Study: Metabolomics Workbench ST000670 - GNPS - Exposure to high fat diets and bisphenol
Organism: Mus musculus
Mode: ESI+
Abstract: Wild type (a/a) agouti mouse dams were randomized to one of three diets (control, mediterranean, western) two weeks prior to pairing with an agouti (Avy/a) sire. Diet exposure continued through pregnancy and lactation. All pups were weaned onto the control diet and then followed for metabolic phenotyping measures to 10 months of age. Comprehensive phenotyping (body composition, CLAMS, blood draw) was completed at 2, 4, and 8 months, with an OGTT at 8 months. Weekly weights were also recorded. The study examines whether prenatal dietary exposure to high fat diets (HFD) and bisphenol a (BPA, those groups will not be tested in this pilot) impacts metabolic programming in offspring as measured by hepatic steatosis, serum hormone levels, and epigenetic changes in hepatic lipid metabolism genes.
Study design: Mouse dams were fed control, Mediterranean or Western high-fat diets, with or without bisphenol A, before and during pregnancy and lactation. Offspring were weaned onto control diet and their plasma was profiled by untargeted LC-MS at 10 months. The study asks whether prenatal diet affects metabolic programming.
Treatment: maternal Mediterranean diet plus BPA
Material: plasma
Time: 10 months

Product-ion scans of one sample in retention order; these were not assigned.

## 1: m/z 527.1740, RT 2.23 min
124.999 7
184.073 100
185.075 5
186.076 5
341.306 2
457.149 4
506.358 4
510.188 9
524.369 28
527.172 43

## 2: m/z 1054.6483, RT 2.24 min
184.072 8
399.307 23
524.371 100
546.352 3
1054.637 19

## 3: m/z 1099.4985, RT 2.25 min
524.372 2
546.353 3
553.256 19
569.230 100
1083.523 6
1099.496 22

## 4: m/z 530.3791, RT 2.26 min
86.096 1
104.107 1
119.085 1
147.021 2
165.030 1
175.017 1
241.061 1
274.272 4
321.029 20
341.305 10
347.313 4
355.282 4
377.091 34
433.153 15
437.143 1
471.303 25
471.339 1
489.216 24
506.244 4
506.361 2
528.677 2
530.377 100

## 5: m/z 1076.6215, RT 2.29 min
133.087 3
177.112 4
415.262 2
459.277 28
487.277 2
489.356 6
546.352 51
613.346 4
633.458 4
655.499 4
672.424 7
672.525 100
1076.623 21

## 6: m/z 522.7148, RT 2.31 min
86.097 3
104.107 15
124.998 7
184.072 80
185.078 6
211.049 4
258.108 3
323.191 4
327.130 3
329.185 7
337.211 4
339.291 4
383.198 100
383.265 10
383.334 27
393.164 4
393.234 70
393.293 16
393.367 6
504.349 35
504.412 4

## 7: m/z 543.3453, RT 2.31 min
104.107 4
124.998 5
184.073 27
240.098 2
258.110 2
341.298 2
383.202 13
383.330 6
393.239 12
477.230 4
484.252 3
504.344 10
505.346 2
506.362 5
522.354 100
522.411 3
523.363 12

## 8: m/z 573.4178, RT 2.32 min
146.978 11
184.074 21
240.099 7
341.300 13
383.197 13
393.236 10
447.231 6
453.175 10
471.196 46
477.230 18
495.228 12
504.350 21
506.366 22
508.344 10
513.197 7
514.303 27
522.355 100
543.264 34
543.307 15
543.335 14
543.417 15
573.422 24

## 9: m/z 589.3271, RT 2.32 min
59.062 9
133.086 4
177.112 5
327.201 3
371.228 42
567.448 6
584.473 100
589.326 43

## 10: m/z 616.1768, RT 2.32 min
371.225 3
557.160 2
584.475 18
589.327 13
589.427 100
616.174 25

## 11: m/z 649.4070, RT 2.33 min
319.197 3
337.205 15
371.228 4
393.227 6
546.355 6
557.165 15
584.478 14
589.326 13
589.428 100
616.176 83
616.468 4
647.349 7

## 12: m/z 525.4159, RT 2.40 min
86.097 4
104.107 22
105.110 8
124.999 7
184.073 100
185.076 39
258.109 3
341.305 2
342.308 8
448.289 4
507.364 74
523.696 8

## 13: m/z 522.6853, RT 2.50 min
104.106 5
125.000 2
133.086 5
177.112 6
184.073 50
239.146 3
283.174 58
339.289 3
403.211 4
477.226 10
478.237 2
478.332 2
479.393 19
495.241 2
496.340 14
496.420 100
504.345 12
506.363 5

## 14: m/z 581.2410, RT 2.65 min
119.085 1
133.065 1
147.116 1
235.145 1
263.126 2
295.110 1
307.118 1
337.023 6
393.084 6
397.199 2
411.176 2
413.324 1
469.118 4
525.178 16
531.272 28
576.333 8
576.389 1
579.388 1
581.241 100

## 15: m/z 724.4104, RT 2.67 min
88.075 1
88.113 24
581.243 1
628.248 1
637.301 2
675.259 4
695.359 26
724.409 100

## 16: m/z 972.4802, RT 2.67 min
525.180 2
581.243 17
582.248 2
637.304 100
638.313 20
654.331 38
655.337 5
972.485 27

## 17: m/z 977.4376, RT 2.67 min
525.177 5
581.243 31
582.243 5
637.304 100
638.308 14
659.287 34
660.290 3
977.440 3

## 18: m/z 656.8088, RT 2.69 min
337.024 2
525.180 3
526.184 4
527.186 9
581.243 13
582.247 10
583.250 38
584.251 8
637.306 37
638.309 6
639.313 100
640.316 24
654.333 5
656.811 5

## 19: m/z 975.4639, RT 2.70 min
525.179 2
581.242 15
582.245 6
583.249 4
637.306 100
638.309 47
639.312 8
640.315 3
654.332 17
655.333 9
656.811 8
657.314 3
659.288 75
660.291 32
966.949 4
975.464 61

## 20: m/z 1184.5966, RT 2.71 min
119.085 2
397.200 4
411.179 2
531.274 100
548.300 7
637.303 13
654.330 4
975.461 5
1184.599 42

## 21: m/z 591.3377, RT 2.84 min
59.062 16
60.065 2
119.085 6
120.088 2
177.126 2
419.183 4
531.271 4
532.276 27
553.255 100
591.334 95

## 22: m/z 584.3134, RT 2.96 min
159.079 23
175.015 5
184.072 16
231.077 7
253.121 3
483.192 11
520.374 10
538.384 100
539.254 84
584.312 89

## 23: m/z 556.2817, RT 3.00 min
131.085 2
159.080 24
175.015 5
184.072 3
223.064 2
231.076 6
253.122 3
355.070 2
357.068 5
371.099 4
371.227 4
372.103 2
373.098 13
483.194 11
521.381 5
539.255 100
539.391 33
539.424 3
556.275 17

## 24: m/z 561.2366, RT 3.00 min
159.081 12
175.015 5
227.039 2
231.076 4
253.121 3
285.008 2
301.055 2
355.073 3
357.066 5
371.097 3
371.232 5
372.100 6
373.101 11
483.189 13
502.297 7
539.258 100
539.387 6
539.405 3
556.199 3
556.268 17
556.439 17
561.238 70

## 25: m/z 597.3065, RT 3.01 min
59.063 21
373.098 2
403.207 4
455.126 7
455.150 2
483.183 3
502.297 16
537.271 15
539.255 35
539.384 4
555.299 2
556.278 10
556.443 4
561.129 7
561.149 4
561.241 73
561.299 6
561.371 22
561.394 14
561.436 4
562.496 4
597.307 100

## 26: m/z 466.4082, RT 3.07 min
57.071 3
71.085 4
89.062 15
133.068 4
133.083 15
239.144 29
253.165 3
284.312 13
311.293 100
311.321 14
326.305 9
383.348 3
397.201 9
400.311 13
400.377 82
406.233 9
411.180 5
411.248 4
411.261 8
411.312 9
449.380 27
466.412 64

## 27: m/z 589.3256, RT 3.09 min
59.062 64
419.182 4
435.162 1
551.477 2
553.255 66
553.415 3
569.229 39
589.327 100

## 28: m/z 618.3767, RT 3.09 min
88.077 4
88.092 2
88.112 44
119.084 5
161.131 3
263.129 3
531.272 15
553.252 33
569.227 24
573.334 3
589.327 100
618.375 60

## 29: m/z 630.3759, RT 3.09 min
100.113 16
119.085 20
133.062 4
161.133 3
219.178 2
263.129 10
397.200 9
411.181 5
531.272 51
553.256 40
569.228 16
573.320 11
589.325 100
613.427 5
618.180 12
618.340 22
618.373 69
618.399 10
618.468 6
628.379 4

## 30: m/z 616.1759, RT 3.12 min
323.220 2
341.235 22
355.250 2
359.244 20
365.317 2
377.258 1
383.172 1
383.262 5
383.289 2
383.330 41
401.294 3
498.147 2
557.163 18
599.351 1
599.437 2
614.243 2
616.176 100

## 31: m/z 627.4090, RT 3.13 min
165.090 28
219.173 32
431.387 100
433.399 2
434.401 2
607.420 13
616.169 4
624.445 46
627.414 21

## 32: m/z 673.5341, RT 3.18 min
329.242 100
367.282 15
369.335 2
389.262 5
515.310 14
574.383 37
673.533 55

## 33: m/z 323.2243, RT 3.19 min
56.965 15
71.955 9
165.174 7
178.056 3
197.129 7
197.158 4
199.063 11
205.070 15
211.103 8
231.150 12
237.103 12
302.156 22
302.303 88
323.222 100

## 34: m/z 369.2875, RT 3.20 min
253.251 11
271.264 4
327.289 69
345.299 26
362.329 4
369.288 100

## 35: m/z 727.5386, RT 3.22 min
327.220 6
341.237 4
345.231 4
359.245 2
367.281 4
383.252 8
443.268 22
607.496 8
667.520 90
719.561 100
727.539 9

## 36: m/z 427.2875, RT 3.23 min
57.068 3
59.069 11
82.944 10
175.046 47
361.279 60
362.284 7
403.286 50
427.292 100

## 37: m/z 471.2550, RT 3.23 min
328.078 6
361.277 15
370.138 2
371.199 3
392.368 1
406.315 1
412.142 3
412.178 5
412.201 2
413.255 6
427.222 4
427.246 1
427.279 6
427.310 2
427.338 27
454.224 10
471.254 100

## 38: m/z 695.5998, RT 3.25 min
350.304 4
351.307 100
580.536 4
602.357 14
638.309 2
638.424 11
695.597 24

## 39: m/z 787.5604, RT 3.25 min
184.073 5
327.218 8
345.230 11
350.298 3
351.307 75
383.247 5
401.254 8
443.266 86
461.280 5
503.319 2
580.539 7
602.355 2
635.490 3
653.499 5
667.516 16
695.350 3
695.374 3
695.443 4
695.472 2
695.600 24
727.536 29
787.558 100

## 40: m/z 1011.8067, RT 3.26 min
602.354 100
667.516 87
685.524 2
727.541 10
946.646 7
951.785 3
1011.810 98

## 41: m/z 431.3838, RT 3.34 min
149.023 59
161.034 13
164.107 10
167.035 11
173.129 13
181.158 7
191.138 7
206.155 7
211.171 8
228.195 24
236.163 22
244.188 17
245.174 7
250.176 46
259.235 8
266.170 16
362.303 14
367.282 99
391.282 32
408.309 34
408.368 9
431.383 100

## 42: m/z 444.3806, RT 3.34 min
59.063 100
149.024 15
167.033 3
209.091 4
279.162 5
311.289 2
315.179 2
324.240 3
328.225 3
342.240 10
346.232 2
360.253 6
367.277 6
391.281 26
402.256 2
431.272 5
431.312 3
431.385 9
436.339 25
436.376 2
444.379 99

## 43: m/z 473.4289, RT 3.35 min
59.062 2
88.078 4
88.113 45
203.130 2
325.310 4
342.240 4
360.244 8
371.247 3
391.288 9
413.260 12
413.278 3
414.273 6
426.350 3
431.270 2
431.383 5
436.342 9
442.952 4
444.266 12
444.322 16
444.380 100
444.418 2
473.426 14

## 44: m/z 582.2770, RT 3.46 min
184.073 14
215.141 2
223.051 7
279.115 5
296.331 3
335.175 3
388.392 14
397.060 2
453.122 7
509.185 21
560.406 10
565.247 87
578.416 100
582.272 11

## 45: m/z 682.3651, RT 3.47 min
353.188 1
531.273 1
565.245 2
581.282 3
637.338 21
659.289 45
665.336 3
677.295 4
682.364 100

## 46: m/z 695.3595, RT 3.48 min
59.061 10
353.185 1
525.216 1
580.539 3
581.270 2
637.339 17
659.284 3
659.319 1
682.364 58
682.450 2
695.359 100

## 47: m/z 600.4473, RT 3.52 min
104.106 1
119.084 1
133.061 4
133.085 4
149.022 24
167.032 4
177.090 30
177.112 3
279.159 8
391.283 40
391.305 2
415.227 3
415.252 11
425.324 3
436.341 56
541.327 14
583.397 3
583.426 2
600.451 100

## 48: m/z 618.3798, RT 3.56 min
59.054 1
88.075 1
88.112 30
119.087 2
133.062 1
228.268 3
263.125 1
326.319 1
355.095 1
363.252 1
371.197 1
371.268 3
371.309 2
371.327 1
506.196 1
531.269 4
559.166 1
573.335 2
601.385 1
618.376 100

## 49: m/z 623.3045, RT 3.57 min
59.061 5
531.276 7
559.170 4
618.181 18
618.315 4
618.376 100
618.454 3
621.399 2
623.297 23

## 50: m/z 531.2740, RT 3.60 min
119.085 67
133.064 22
135.080 3
199.109 2
235.147 3
243.100 6
261.107 3
263.127 4
277.106 2
307.115 5
397.200 8
411.176 4
413.265 3
429.243 2
478.227 1
478.311 2
478.349 4
478.387 52
529.605 3
531.270 100

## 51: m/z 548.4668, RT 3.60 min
119.085 31
133.065 9
251.200 10
263.128 7
279.231 15
307.116 4
397.198 11
411.179 6
478.395 8
531.273 100
531.440 15
548.462 19

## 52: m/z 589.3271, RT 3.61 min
59.062 33
119.084 5
235.144 3
243.101 3
251.201 10
263.129 3
279.232 22
397.197 15
411.180 5
507.259 4
531.193 2
531.271 100
531.438 16
548.293 6
548.369 8
548.405 4
548.438 2
548.466 27
554.420 5
589.324 92

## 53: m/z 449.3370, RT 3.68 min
59.062 100
365.342 4
383.257 2
383.330 98
449.336 49

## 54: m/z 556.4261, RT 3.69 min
133.064 2
133.086 4
177.091 50
298.306 1
337.274 1
371.205 3
371.226 18
383.329 20
387.291 4
449.221 2
449.248 3
449.295 1
449.337 33
496.228 3
539.406 4
556.426 100

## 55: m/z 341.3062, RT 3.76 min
254.208 2
256.268 11
267.189 5
284.294 10
298.310 100
303.069 3
311.338 3
312.325 79
312.358 28
341.302 22

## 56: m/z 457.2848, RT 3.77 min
149.022 38
150.027 36
151.027 24
167.033 4
168.033 5
281.162 6
289.099 3
303.181 5
341.235 7
341.302 7
345.153 7
355.245 10
359.247 8
359.317 5
381.297 100
393.294 36
393.364 2
393.382 4
397.297 7
401.221 31
415.296 13
457.284 45

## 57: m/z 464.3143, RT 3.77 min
74.098 21
149.023 7
181.021 6
289.097 8
341.237 26
345.165 24
355.264 10
359.244 19
381.297 71
393.287 15
397.260 10
401.220 39
401.248 5
401.296 5
415.302 19
416.277 5
423.316 8
447.119 7
447.287 100
457.281 64
457.339 20
464.308 11

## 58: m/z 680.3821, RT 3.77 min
165.089 6
181.028 9
219.171 6
271.201 6
341.231 10
381.291 10
381.324 8
397.282 10
401.224 15
431.100 6
435.342 6
447.289 37
457.283 23
457.382 6
464.311 31
464.375 6
464.414 15
523.202 16
579.265 8
620.160 7
635.323 100
680.381 91

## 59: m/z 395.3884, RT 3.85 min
59.062 20
60.083 3
341.097 6
350.342 3
358.195 2
358.307 100
378.329 4
395.385 17

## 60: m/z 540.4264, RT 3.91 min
104.110 1
133.085 2
245.170 1
271.113 2
301.295 1
323.329 1
327.199 5
356.287 1
374.281 6
379.332 3
421.372 2
449.359 2
457.285 2
479.292 2
505.461 2
517.348 55
517.383 7
517.427 6
517.454 3
523.359 4
523.404 2
540.427 100

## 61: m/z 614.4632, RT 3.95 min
133.063 4
177.090 44
184.072 3
413.263 1
414.267 4
415.233 7
453.333 2
478.330 2
478.377 1
496.339 13
496.373 9
496.422 3
555.353 1
597.392 1
614.461 100

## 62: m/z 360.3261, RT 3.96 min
71.088 3
105.031 3
105.068 9
122.096 11
135.048 1
163.074 58
208.960 2
214.958 1
242.188 1
242.282 45
250.977 6
293.030 4
343.149 4
343.165 1
360.324 100

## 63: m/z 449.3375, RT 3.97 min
59.062 100
163.074 4
360.326 16
449.337 47
